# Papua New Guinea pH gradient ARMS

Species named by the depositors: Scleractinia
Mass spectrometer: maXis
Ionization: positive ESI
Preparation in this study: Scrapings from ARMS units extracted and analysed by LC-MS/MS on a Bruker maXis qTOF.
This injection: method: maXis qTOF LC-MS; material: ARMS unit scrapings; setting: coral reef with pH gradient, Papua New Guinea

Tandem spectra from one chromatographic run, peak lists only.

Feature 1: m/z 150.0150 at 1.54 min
88.0157 [11]
97.9689 [16]
110.0079 [15]
114.9859 [17]
116.9254 [17]
122.0175 [17]
124.0196 [11]
132.0017 [14]
134.0983 [18]
134.9415 [13]
135.1038 [100]
136.1090 [23]
140.0308 [16]
148.1088 [13]

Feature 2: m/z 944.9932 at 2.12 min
150.9781 [61]
158.9599 [40]
173.0782 [64]
254.0276 [19]
692.7529 [23]
771.6990 [40]
791.7804 [60]
883.6664 [36]
928.5753 [23]
934.6435 [35]
945.0058 [100]

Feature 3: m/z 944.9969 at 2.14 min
107.9685 [39]
346.8619 [44]
498.9962 [63]
631.6914 [35]
673.7551 [51]
703.8331 [43]
728.2761 [27]
799.7293 [48]
913.2288 [31]
914.7811 [48]
915.1543 [23]
924.6914 [36]
934.4969 [32]
945.0001 [100]

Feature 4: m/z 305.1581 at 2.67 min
111.0801 [15]
112.0197 [12]
141.0500 [11]
141.9804 [18]
144.8883 [12]
160.8902 [10]
161.8889 [10]
172.9394 [15]
192.9950 [13]
194.9104 [11]
213.0226 [11]
219.0806 [11]
234.9404 [14]
305.1593 [100]

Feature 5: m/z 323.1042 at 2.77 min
98.9761 [14]
100.9979 [12]
102.9857 [12]
119.9619 [14]
138.9144 [13]
145.0163 [100]
163.0247 [26]
181.0380 [14]
189.0462 [31]
207.0495 [26]
231.0520 [12]
233.0704 [33]
251.0801 [12]
303.1369 [12]

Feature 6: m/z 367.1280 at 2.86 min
145.0179 [24]
161.0140 [21]
171.0342 [23]
189.0459 [33]
203.0683 [20]
207.0517 [30]
233.0689 [93]
235.0735 [34]
251.0868 [50]
277.0975 [100]
278.1042 [28]
321.1265 [29]
347.1616 [46]
365.1779 [33]

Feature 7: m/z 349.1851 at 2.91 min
119.0027 [7]
173.0102 [7]
173.0600 [9]
178.1179 [7]
218.0333 [6]
218.0715 [8]
232.8526 [7]
234.0689 [7]
243.9074 [6]
256.1064 [6]
256.9606 [6]
296.1651 [8]
337.1279 [9]
349.1832 [100]

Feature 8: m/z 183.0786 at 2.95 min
97.9675 [19]
101.9474 [100]
105.0091 [20]
108.9800 [18]
119.0069 [21]
120.9514 [18]
126.0484 [19]
139.0447 [22]
145.0157 [25]
148.0555 [19]
161.0922 [25]
163.0289 [43]
171.0653 [19]
174.9657 [18]

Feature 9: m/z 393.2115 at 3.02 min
122.0550 [5]
146.9390 [7]
149.0255 [10]
201.0627 [5]
230.0068 [6]
241.0379 [7]
245.0371 [6]
249.3142 [6]
258.9169 [6]
260.9158 [5]
295.1114 [6]
298.8944 [6]
304.9597 [5]
393.2085 [100]

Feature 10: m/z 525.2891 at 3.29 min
282.1823 [13]
298.9595 [12]
311.1876 [9]
339.8593 [13]
341.8765 [16]
349.9491 [10]
358.2478 [12]
375.3797 [17]
376.0393 [13]
384.8430 [14]
417.9376 [16]
435.4701 [14]
483.9522 [14]
525.2895 [100]

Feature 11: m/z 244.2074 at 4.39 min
103.0545 [11]
125.0101 [11]
127.0410 [12]
132.0421 [15]
140.9154 [11]
147.0258 [13]
158.0930 [12]
170.9716 [14]
172.1124 [11]
173.1209 [31]
228.1753 [11]
232.9650 [14]
235.8811 [10]
244.2050 [100]

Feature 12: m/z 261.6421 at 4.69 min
105.0664 [71]
107.0845 [76]
141.0029 [96]
159.1164 [89]
190.0763 [73]
206.1230 [80]
221.0916 [73]
222.1255 [77]
230.2786 [76]
231.1492 [75]
233.2113 [77]
235.1314 [95]
243.7367 [83]
244.1306 [100]

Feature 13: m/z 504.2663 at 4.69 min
209.0390 [4]
215.0318 [5]
339.9331 [4]
354.1241 [5]
404.6918 [5]
430.1049 [5]
431.2282 [5]
460.2881 [7]
460.5315 [5]
470.2514 [6]
471.2575 [4]
486.2479 [7]
489.2692 [6]
504.2637 [100]

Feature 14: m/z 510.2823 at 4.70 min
139.0319 [8]
197.1314 [8]
236.9553 [9]
264.0046 [9]
294.3052 [13]
319.2510 [10]
353.9182 [11]
367.1664 [8]
456.2575 [12]
457.2491 [16]
474.2589 [42]
498.2684 [8]
508.2466 [10]
510.2816 [100]

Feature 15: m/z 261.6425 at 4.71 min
131.0038 [72]
137.0678 [81]
149.1354 [70]
150.9809 [57]
155.9958 [72]
159.1183 [57]
173.1335 [73]
176.9461 [59]
195.9597 [71]
198.1443 [77]
212.9649 [71]
231.1463 [100]
255.0918 [73]
257.0248 [67]

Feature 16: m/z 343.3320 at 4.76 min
105.0336 [16]
110.0986 [15]
135.0803 [9]
157.0761 [16]
174.0535 [14]
185.0174 [9]
231.1367 [11]
253.0768 [11]
266.2828 [100]
267.1566 [11]
267.2947 [10]
318.2095 [11]
325.3134 [11]
326.3099 [24]

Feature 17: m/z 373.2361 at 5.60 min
111.1158 [14]
173.9958 [12]
239.1135 [14]
241.1118 [14]
268.2635 [100]
269.2676 [37]
271.0121 [12]
288.8844 [16]
312.1573 [15]
314.9024 [12]
324.1765 [13]
326.1827 [11]
337.1643 [9]
371.2767 [13]

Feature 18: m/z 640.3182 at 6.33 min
104.1083 [48]
105.1112 [9]
184.0658 [9]
423.2232 [22]
445.2716 [86]
446.2736 [26]
492.2005 [9]
504.3436 [100]
505.3453 [26]
505.5040 [8]
506.3520 [16]
507.3514 [12]
556.2268 [9]
568.2505 [11]

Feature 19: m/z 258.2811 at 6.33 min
104.1061 [56]
118.9207 [73]
124.9966 [37]
131.0059 [20]
132.8827 [21]
135.9236 [32]
136.9300 [64]
139.0318 [22]
152.1714 [20]
154.9398 [51]
162.9479 [100]
180.9561 [80]
181.9685 [33]
184.0731 [58]

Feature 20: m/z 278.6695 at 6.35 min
104.1070 [100]
112.9889 [53]
131.0010 [47]
136.9317 [40]
166.0633 [44]
180.9574 [43]
184.0739 [96]
189.0418 [26]
192.9557 [81]
226.0159 [25]
228.9745 [39]
236.9842 [25]
240.0284 [26]
258.0377 [35]

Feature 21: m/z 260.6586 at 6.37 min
101.0621 [40]
104.1080 [100]
105.1115 [44]
112.9924 [65]
122.9206 [42]
139.0334 [40]
162.9473 [97]
184.0758 [99]
192.9556 [70]
198.9656 [74]
210.9663 [71]
211.9669 [49]
219.0514 [39]
222.0230 [38]

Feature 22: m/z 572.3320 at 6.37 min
104.1081 [16]
105.1154 [9]
127.0769 [10]
339.1629 [11]
401.2360 [14]
423.2259 [23]
426.1969 [9]
443.0408 [12]
445.2684 [100]
446.2744 [27]
490.2204 [11]
496.4353 [9]
504.3427 [36]
569.3378 [10]

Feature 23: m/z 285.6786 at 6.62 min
104.1027 [48]
112.9910 [26]
136.9328 [26]
162.9464 [47]
172.9489 [30]
184.0731 [100]
192.9571 [37]
208.0063 [41]
210.9680 [86]
212.0658 [30]
243.1688 [28]
244.0261 [32]
249.1576 [30]
268.1700 [30]

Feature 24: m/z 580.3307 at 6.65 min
104.1075 [100]
162.9446 [15]
198.9635 [14]
243.9392 [14]
246.0481 [13]
284.0149 [20]
295.0540 [24]
366.8850 [14]
379.8709 [16]
437.2300 [23]
459.2970 [22]
475.2500 [21]
476.2549 [26]
515.2032 [13]

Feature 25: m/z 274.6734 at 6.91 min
104.1076 [100]
105.0970 [20]
112.9910 [62]
125.0022 [24]
136.9299 [53]
162.9442 [25]
180.9596 [31]
184.0750 [46]
192.9575 [52]
208.0134 [21]
210.9700 [63]
228.9836 [38]
230.9887 [22]
240.0472 [40]

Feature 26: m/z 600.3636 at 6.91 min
104.1053 [37]
243.1776 [5]
262.9301 [7]
397.3109 [6]
451.2568 [8]
452.2640 [7]
473.2994 [100]
474.3024 [27]
475.3094 [7]
513.2296 [7]
532.3744 [47]
533.3741 [28]
534.3686 [9]
598.3951 [6]

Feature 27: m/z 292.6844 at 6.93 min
104.1078 [81]
112.9918 [30]
118.9232 [16]
148.9333 [18]
180.9586 [28]
184.0716 [100]
192.9565 [46]
210.9670 [30]
217.1083 [16]
222.0118 [24]
228.9806 [40]
252.2320 [16]
258.0410 [20]
274.8137 [25]

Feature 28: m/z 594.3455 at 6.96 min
95.0907 [17]
104.1061 [100]
294.9332 [17]
295.0426 [17]
315.0118 [18]
344.2059 [19]
385.6983 [18]
477.2680 [17]
489.2662 [21]
494.8396 [18]
535.2664 [26]
566.3682 [19]
574.4341 [19]
594.3406 [30]

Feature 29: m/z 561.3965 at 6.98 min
104.1072 [54]
146.9797 [48]
147.9832 [20]
200.9529 [22]
249.1417 [22]
262.0940 [17]
288.9231 [21]
297.2415 [18]
355.3269 [28]
377.3122 [22]
456.2157 [20]
501.3010 [82]
502.3027 [18]
561.3998 [100]

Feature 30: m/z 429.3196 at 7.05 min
107.9646 [4]
140.9557 [6]
158.9656 [5]
186.9257 [5]
188.9172 [5]
215.9200 [5]
229.0783 [5]
311.2913 [11]
323.2283 [4]
343.2178 [8]
415.3060 [5]
426.8958 [2]
429.3174 [100]

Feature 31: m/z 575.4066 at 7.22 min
107.9625 [18]
146.9835 [14]
230.0070 [14]
230.1247 [14]
231.1796 [16]
300.8970 [12]
301.9335 [12]
304.9113 [14]
369.3309 [29]
393.3307 [15]
515.3109 [24]
516.3146 [28]
573.4150 [13]
575.4085 [100]

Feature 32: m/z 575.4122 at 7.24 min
146.9819 [70]
151.0664 [16]
164.9967 [17]
225.1313 [12]
241.0936 [12]
304.9152 [17]
319.2367 [14]
369.3344 [37]
372.0637 [15]
459.2980 [15]
506.8521 [17]
515.3106 [20]
573.3854 [14]
575.4105 [100]

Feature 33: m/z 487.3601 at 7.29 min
159.9756 [11]
160.0814 [11]
203.9119 [11]
206.0318 [13]
207.0758 [11]
220.9261 [13]
256.9037 [11]
291.1491 [16]
319.2300 [10]
362.2412 [16]
465.1518 [12]
482.8157 [10]
485.2282 [10]
487.3597 [100]

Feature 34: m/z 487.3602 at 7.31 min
135.0041 [13]
184.0768 [15]
266.9359 [14]
278.9129 [15]
311.2477 [13]
317.2096 [17]
328.8700 [16]
350.8734 [13]
358.3160 [13]
367.1870 [12]
367.2235 [16]
413.1914 [20]
461.2065 [13]
487.3601 [100]

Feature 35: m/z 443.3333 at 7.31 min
168.9379 [8]
172.9580 [9]
191.0953 [8]
220.8992 [6]
236.9308 [9]
278.9193 [7]
295.1490 [6]
309.8904 [6]
329.1804 [7]
342.9016 [9]
405.2644 [7]
433.3633 [6]
441.2791 [7]
443.3344 [100]

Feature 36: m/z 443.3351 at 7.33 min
107.9646 [12]
123.1194 [15]
163.1349 [14]
191.1119 [16]
233.1536 [12]
238.9139 [10]
246.9162 [10]
254.9360 [8]
270.1483 [10]
275.1267 [10]
309.2112 [14]
329.2311 [9]
441.2750 [10]
443.3332 [100]

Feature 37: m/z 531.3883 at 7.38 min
104.1027 [13]
107.9667 [12]
245.1589 [13]
256.8973 [13]
262.9227 [11]
265.0665 [14]
291.2237 [11]
311.2234 [11]
344.8791 [10]
474.2957 [19]
487.3566 [11]
529.3607 [12]
529.4019 [27]
531.3894 [100]

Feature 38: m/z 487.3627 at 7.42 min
204.9644 [13]
220.9523 [11]
222.9448 [13]
243.0038 [7]
275.1957 [14]
300.9208 [8]
301.1384 [10]
308.8925 [7]
348.8110 [7]
431.3065 [11]
467.4200 [7]
483.1866 [10]
485.3633 [11]
487.3597 [100]

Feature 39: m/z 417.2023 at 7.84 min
127.0748 [15]
134.0993 [16]
151.1301 [21]
171.1439 [17]
195.0331 [16]
218.0807 [14]
285.1358 [14]
328.2209 [19]
329.2226 [16]
346.2368 [16]
349.2120 [100]
350.2153 [47]
372.2330 [15]
403.2481 [14]

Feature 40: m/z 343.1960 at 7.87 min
95.0830 [18]
107.0843 [28]
163.1526 [19]
183.0322 [32]
189.0439 [20]
193.0517 [27]
203.0429 [18]
211.0652 [27]
217.0882 [19]
225.0536 [20]
233.1243 [21]
235.1786 [19]
264.0982 [22]
343.1941 [100]

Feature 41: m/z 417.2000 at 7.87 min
150.1297 [13]
160.1189 [13]
202.0007 [8]
231.0735 [10]
300.2411 [9]
344.1989 [9]
349.2105 [100]
349.3279 [9]
350.2106 [42]
351.2256 [11]
357.1715 [7]
377.2369 [10]
402.1812 [12]
415.3197 [9]

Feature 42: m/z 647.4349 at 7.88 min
250.0878 [6]
310.9141 [7]
327.2154 [6]
343.1952 [100]
343.2570 [6]
344.1967 [21]
349.2107 [10]
361.2079 [38]
362.2093 [11]
409.2886 [7]
459.1870 [7]
473.1472 [8]
645.5529 [8]
647.4307 [8]

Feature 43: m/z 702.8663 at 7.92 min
104.1038 [18]
184.0742 [16]
198.9940 [15]
226.9487 [100]
333.1971 [14]
361.1962 [17]
391.3123 [16]
393.1845 [14]
401.9700 [16]
430.8689 [14]
467.8852 [15]
523.8162 [15]
548.1650 [19]
699.9752 [15]

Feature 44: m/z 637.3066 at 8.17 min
122.0376 [17]
202.1340 [20]
226.9550 [19]
304.9046 [16]
351.1684 [18]
363.2267 [66]
393.0842 [39]
437.2462 [17]
525.1849 [31]
526.1993 [34]
581.2393 [100]
582.2546 [85]
583.2494 [43]
637.3074 [84]

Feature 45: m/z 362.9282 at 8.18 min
133.0620 [26]
158.9632 [100]
159.9656 [33]
187.0946 [27]
226.9543 [37]
235.1363 [27]
236.9249 [18]
248.9471 [21]
251.1626 [21]
289.1795 [29]
291.1525 [27]
358.9194 [21]
359.2249 [41]
361.2495 [21]

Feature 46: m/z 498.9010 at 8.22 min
158.9658 [24]
200.9559 [11]
223.1415 [10]
226.9500 [100]
269.1487 [9]
294.9437 [12]
363.2319 [10]
437.1632 [10]
443.2092 [10]
456.8539 [12]
461.2202 [11]
496.8532 [9]
497.2791 [11]
497.3307 [9]

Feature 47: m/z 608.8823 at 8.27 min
173.0808 [16]
184.0705 [22]
200.9529 [17]
226.9467 [25]
264.9460 [20]
317.9149 [14]
325.2130 [15]
336.9282 [100]
404.9177 [28]
423.3907 [17]
460.2021 [18]
541.2712 [15]
562.7792 [15]
606.5180 [15]

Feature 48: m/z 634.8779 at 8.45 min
104.1119 [19]
158.9649 [34]
184.0715 [17]
226.9524 [100]
273.1497 [17]
277.1342 [18]
277.1757 [16]
279.0956 [23]
293.1491 [19]
315.2245 [18]
362.9399 [15]
449.4102 [17]
574.9125 [16]
604.8393 [15]

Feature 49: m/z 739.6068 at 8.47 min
150.0653 [12]
158.9634 [12]
174.9504 [12]
264.9240 [10]
330.9089 [10]
339.1486 [12]
380.9845 [10]
381.2983 [100]
381.9485 [10]
382.3025 [26]
385.2968 [10]
398.8983 [11]
409.2368 [10]
666.8270 [10]

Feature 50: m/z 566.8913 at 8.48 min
111.1202 [11]
158.9637 [52]
158.9879 [11]
200.9642 [24]
226.9525 [100]
227.9592 [18]
228.9489 [12]
241.2020 [21]
372.9053 [16]
381.3225 [11]
399.1980 [10]
499.3178 [10]
527.3387 [7]
565.3518 [13]

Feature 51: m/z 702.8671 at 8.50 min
158.9610 [15]
226.9546 [100]
228.9605 [21]
294.9662 [20]
346.2473 [22]
352.9002 [16]
386.1755 [16]
399.2012 [19]
409.0589 [19]
415.3094 [20]
430.9193 [22]
472.9218 [16]
556.0812 [16]
592.8676 [21]

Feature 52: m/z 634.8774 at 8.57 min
128.9547 [14]
158.9602 [23]
174.9500 [14]
176.9404 [23]
184.0738 [21]
226.9509 [100]
271.1201 [22]
276.1735 [15]
277.1865 [16]
288.9236 [14]
362.9233 [25]
363.9922 [16]
500.1707 [14]
529.3501 [17]

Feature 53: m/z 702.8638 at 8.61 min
226.9522 [100]
227.9501 [16]
259.9203 [15]
294.9362 [16]
295.1696 [12]
337.1100 [11]
362.9302 [46]
386.2112 [14]
430.9250 [19]
498.8862 [12]
567.1842 [16]
579.9815 [14]
631.4578 [16]
635.3293 [15]

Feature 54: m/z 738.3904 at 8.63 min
184.0684 [14]
226.9519 [19]
243.9538 [14]
259.9166 [14]
311.9251 [12]
336.9160 [13]
349.1638 [14]
362.9298 [23]
398.8868 [12]
407.2654 [12]
410.4767 [16]
511.0537 [15]
532.3626 [15]
738.3824 [100]

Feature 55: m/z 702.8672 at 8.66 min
120.0033 [13]
158.9673 [13]
200.9552 [13]
226.9515 [100]
264.1302 [13]
273.9455 [13]
294.9379 [33]
362.1870 [15]
362.9189 [24]
371.1538 [13]
421.1780 [13]
430.9174 [20]
523.4097 [16]
534.9232 [14]

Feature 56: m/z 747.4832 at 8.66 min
200.9547 [25]
203.0710 [14]
226.9571 [24]
334.2361 [16]
336.9247 [22]
358.6544 [18]
385.2324 [100]
386.1634 [17]
386.2340 [32]
404.9113 [25]
430.9133 [15]
440.8728 [16]
472.9165 [13]
480.8789 [17]

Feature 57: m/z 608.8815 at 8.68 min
158.9690 [21]
158.9951 [25]
200.9521 [100]
226.9566 [17]
243.9385 [20]
270.8649 [17]
277.1736 [18]
304.8242 [15]
336.9233 [26]
404.8356 [18]
424.3785 [16]
446.8902 [14]
447.7657 [18]
533.3050 [23]

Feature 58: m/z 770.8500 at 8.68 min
158.9751 [14]
184.0714 [55]
226.9535 [100]
226.9824 [14]
294.9358 [18]
298.9149 [14]
362.9335 [27]
363.9243 [15]
381.2909 [18]
410.4744 [24]
430.9179 [15]
506.8698 [15]
553.4752 [15]
640.8488 [15]

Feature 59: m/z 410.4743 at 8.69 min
206.9494 [8]
226.9474 [11]
230.9222 [17]
254.1356 [8]
269.2297 [12]
299.1524 [17]
351.1715 [8]
408.2746 [10]
410.4707 [100]

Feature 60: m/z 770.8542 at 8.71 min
158.9654 [17]
184.0730 [100]
186.9118 [12]
226.9503 [86]
227.9559 [19]
294.9301 [17]
336.9197 [14]
362.9275 [73]
364.9196 [14]
409.2885 [17]
409.3328 [29]
430.9094 [50]
431.9272 [19]
498.8901 [18]

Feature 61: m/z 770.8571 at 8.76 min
135.0021 [14]
184.0746 [55]
224.9407 [13]
226.9528 [100]
227.9565 [22]
260.9456 [13]
279.1359 [14]
294.9377 [20]
362.9291 [79]
430.9181 [28]
461.2159 [13]
540.9027 [13]
591.8618 [14]
768.4625 [13]

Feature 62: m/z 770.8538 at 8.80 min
184.0739 [51]
185.0728 [15]
200.9554 [11]
226.9515 [100]
294.9348 [13]
297.9590 [13]
362.9276 [30]
364.9348 [12]
413.2719 [12]
430.9156 [54]
447.8961 [11]
482.8672 [11]
489.8764 [12]
768.5801 [12]

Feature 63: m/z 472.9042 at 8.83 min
104.9908 [14]
107.9644 [11]
158.9724 [12]
200.9513 [100]
201.9580 [11]
226.9531 [11]
240.9820 [14]
268.9389 [14]
270.9891 [15]
286.0365 [11]
310.9243 [12]
337.9284 [14]
363.1688 [11]
471.1056 [11]

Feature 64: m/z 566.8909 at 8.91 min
158.9644 [26]
160.9661 [8]
179.1180 [10]
226.9526 [100]
227.9568 [10]
228.9546 [9]
238.1084 [13]
241.0873 [8]
294.9388 [9]
362.9227 [10]
504.2699 [10]
532.3762 [13]
563.8755 [11]
565.3462 [10]

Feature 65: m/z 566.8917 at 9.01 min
90.9797 [16]
113.1307 [12]
122.1011 [12]
158.9639 [45]
159.9666 [12]
160.9661 [13]
226.9529 [100]
232.8951 [12]
277.1536 [13]
294.8720 [15]
352.2314 [19]
362.9189 [13]
504.3995 [12]
532.3219 [12]

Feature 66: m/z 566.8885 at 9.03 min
140.1442 [10]
158.9650 [25]
163.1045 [12]
167.0884 [11]
200.9557 [10]
209.1313 [8]
226.9513 [100]
227.9576 [10]
257.1940 [9]
294.9328 [9]
310.3217 [12]
374.3632 [10]
383.8918 [8]
446.9161 [8]

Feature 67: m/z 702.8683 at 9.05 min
158.9605 [8]
200.9443 [9]
226.9530 [100]
227.9588 [9]
294.9394 [13]
329.2419 [10]
339.2584 [7]
362.9251 [18]
364.9314 [8]
370.9170 [9]
430.9170 [11]
438.5077 [10]
615.3141 [8]
700.4702 [10]

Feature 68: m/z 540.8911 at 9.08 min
135.0044 [10]
158.9603 [9]
200.9509 [100]
226.9425 [10]
227.9562 [13]
238.9109 [10]
266.9718 [10]
267.9645 [10]
310.9319 [8]
336.9202 [13]
339.1595 [11]
404.9162 [11]
496.3559 [9]
538.4286 [8]

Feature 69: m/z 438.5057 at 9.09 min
107.9687 [7]
158.9627 [6]
187.2279 [5]
188.0102 [6]
242.2756 [6]
242.9421 [5]
301.1456 [7]
332.2533 [7]
358.1467 [7]
391.1983 [5]
395.2869 [8]
399.2496 [5]
399.8741 [6]
438.5037 [100]

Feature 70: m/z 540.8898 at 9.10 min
135.0064 [16]
143.1092 [17]
158.9626 [15]
200.9518 [100]
202.9550 [12]
207.1298 [11]
226.9550 [15]
227.0464 [13]
270.0238 [14]
270.9828 [15]
299.8964 [11]
329.2469 [12]
336.9271 [13]
345.1706 [11]

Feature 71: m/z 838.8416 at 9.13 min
200.9498 [10]
226.8695 [14]
226.9529 [36]
242.9201 [11]
265.9676 [10]
294.9406 [24]
362.9264 [26]
430.8313 [13]
430.9136 [100]
434.3372 [10]
498.9018 [28]
566.9041 [11]
777.4821 [16]
781.5049 [11]

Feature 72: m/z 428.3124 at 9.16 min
90.9803 [36]
109.1028 [4]
130.0851 [13]
158.9637 [100]
226.9494 [34]
244.1191 [10]
322.1343 [7]
326.7838 [11]
360.3117 [9]
365.2280 [12]
369.1904 [9]

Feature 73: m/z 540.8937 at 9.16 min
132.9884 [17]
135.0019 [14]
158.9602 [12]
200.9535 [100]
205.1356 [12]
205.1613 [16]
226.9559 [19]
265.9582 [20]
315.8536 [15]
331.1622 [13]
336.9274 [15]
360.3231 [12]
402.2574 [14]
451.2345 [12]

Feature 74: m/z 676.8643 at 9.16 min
98.1031 [9]
200.9535 [21]
226.9547 [14]
296.6795 [9]
321.3172 [13]
336.9285 [19]
337.2188 [8]
338.3425 [100]
338.4048 [11]
339.3469 [15]
385.2497 [8]
404.9160 [15]
472.9039 [26]
591.3139 [9]

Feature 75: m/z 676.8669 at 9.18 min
158.9658 [11]
200.9548 [100]
218.1045 [12]
226.9495 [15]
247.1763 [11]
266.9689 [9]
270.9790 [11]
336.9303 [52]
338.3483 [16]
339.2736 [10]
339.3396 [10]
379.3203 [10]
532.3692 [10]
673.4375 [9]

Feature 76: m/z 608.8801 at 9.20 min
135.0017 [8]
158.9646 [9]
200.9537 [100]
226.9508 [27]
239.0860 [9]
242.9294 [9]
263.1999 [9]
265.9644 [11]
285.2463 [10]
336.9302 [16]
365.1896 [8]
385.1907 [10]
393.2947 [13]
430.8974 [8]

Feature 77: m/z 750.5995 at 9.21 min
184.0767 [9]
189.0182 [10]
226.9505 [17]
360.3216 [17]
393.2968 [18]
410.2648 [11]
412.8757 [10]
413.2663 [100]
414.2690 [32]
415.2725 [9]
421.8568 [10]
455.3143 [9]
498.9124 [10]
650.8730 [9]

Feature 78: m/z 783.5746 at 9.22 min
158.9675 [5]
184.0723 [10]
362.9376 [5]
374.8817 [5]
378.9173 [7]
381.3023 [5]
393.2984 [100]
394.3029 [20]
395.3134 [5]
413.2657 [47]
414.2686 [17]
430.9149 [7]
447.9044 [5]
472.9131 [5]

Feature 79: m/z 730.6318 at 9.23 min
146.9799 [17]
158.9635 [14]
196.0680 [17]
226.9488 [12]
305.1646 [15]
339.2432 [11]
362.9187 [12]
393.2957 [100]
393.8709 [12]
394.3007 [44]
395.2935 [13]
462.9642 [16]
495.3003 [12]
728.5204 [12]

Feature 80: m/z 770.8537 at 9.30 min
134.9997 [15]
158.9626 [32]
184.0761 [26]
193.0234 [15]
226.9526 [100]
294.9384 [33]
301.2080 [17]
336.9204 [15]
362.9249 [45]
373.1206 [16]
413.2746 [20]
414.2728 [18]
416.2722 [15]
430.9184 [31]

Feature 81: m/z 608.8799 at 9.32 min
157.0890 [10]
158.9642 [14]
192.1065 [11]
200.9532 [100]
201.9586 [20]
226.9575 [12]
243.9452 [9]
270.9800 [11]
273.0742 [13]
336.9245 [24]
337.8561 [11]
408.8867 [9]
446.9078 [10]
474.9678 [11]

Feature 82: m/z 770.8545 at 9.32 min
184.0728 [15]
200.9558 [11]
226.9515 [100]
227.9533 [20]
242.9174 [11]
294.9367 [21]
336.9276 [13]
362.9298 [98]
363.1432 [13]
430.9125 [16]
462.9781 [11]
475.8834 [13]
681.3255 [12]
768.5915 [14]

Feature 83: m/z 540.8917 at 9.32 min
107.9688 [14]
184.0743 [12]
184.8988 [18]
200.9552 [100]
226.9566 [13]
270.9866 [15]
295.8610 [11]
310.9301 [12]
345.2377 [13]
446.9288 [12]
471.3142 [11]
477.3606 [12]
538.5950 [11]
539.2696 [16]

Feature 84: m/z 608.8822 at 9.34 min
158.9626 [7]
161.0192 [7]
200.9530 [100]
201.9583 [13]
226.9496 [15]
236.1411 [7]
239.0861 [7]
265.9580 [16]
276.1277 [9]
336.9297 [9]
375.9456 [7]
398.1605 [7]
443.1707 [7]
528.4493 [10]

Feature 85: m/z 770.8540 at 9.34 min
158.9673 [17]
184.0718 [29]
226.9526 [100]
226.9895 [10]
228.9571 [11]
294.9358 [21]
325.1631 [10]
362.9253 [44]
401.2281 [10]
413.2682 [9]
430.9145 [15]
496.8922 [12]
571.4767 [11]
621.2769 [11]

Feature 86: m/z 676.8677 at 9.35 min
200.9521 [100]
226.9512 [20]
242.9295 [15]
265.9641 [14]
269.1711 [14]
270.9761 [11]
310.9212 [12]
333.9457 [11]
336.9276 [57]
363.9435 [12]
378.9281 [11]
454.8517 [14]
583.5719 [12]
650.8429 [12]

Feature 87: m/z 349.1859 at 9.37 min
144.0059 [11]
235.0964 [8]
293.1422 [9]
330.1599 [7]
347.2446 [8]
349.1855 [100]

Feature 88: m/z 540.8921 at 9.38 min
129.9874 [12]
132.9653 [11]
138.0526 [12]
158.9636 [20]
173.0816 [10]
200.9524 [100]
226.9634 [15]
228.9605 [12]
265.9725 [12]
335.8538 [10]
336.9598 [9]
378.9161 [13]
406.8842 [10]
538.6124 [10]

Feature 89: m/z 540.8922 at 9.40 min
135.0016 [36]
158.9630 [20]
200.9526 [100]
202.9463 [16]
226.9597 [16]
238.1481 [19]
251.1304 [15]
265.9674 [15]
294.9333 [15]
310.9240 [17]
335.8609 [22]
446.9151 [15]
475.3049 [19]
476.3338 [20]

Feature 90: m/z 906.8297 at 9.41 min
158.9666 [28]
226.9494 [54]
341.0857 [18]
362.9229 [36]
430.9167 [100]
431.9189 [18]
433.9388 [21]
459.0500 [20]
489.8938 [18]
498.9052 [39]
499.8972 [17]
566.8899 [30]
571.5568 [20]
643.8392 [18]

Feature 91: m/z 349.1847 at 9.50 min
163.1401 [8]
226.0403 [18]
242.0496 [11]
261.1348 [13]
349.1868 [100]
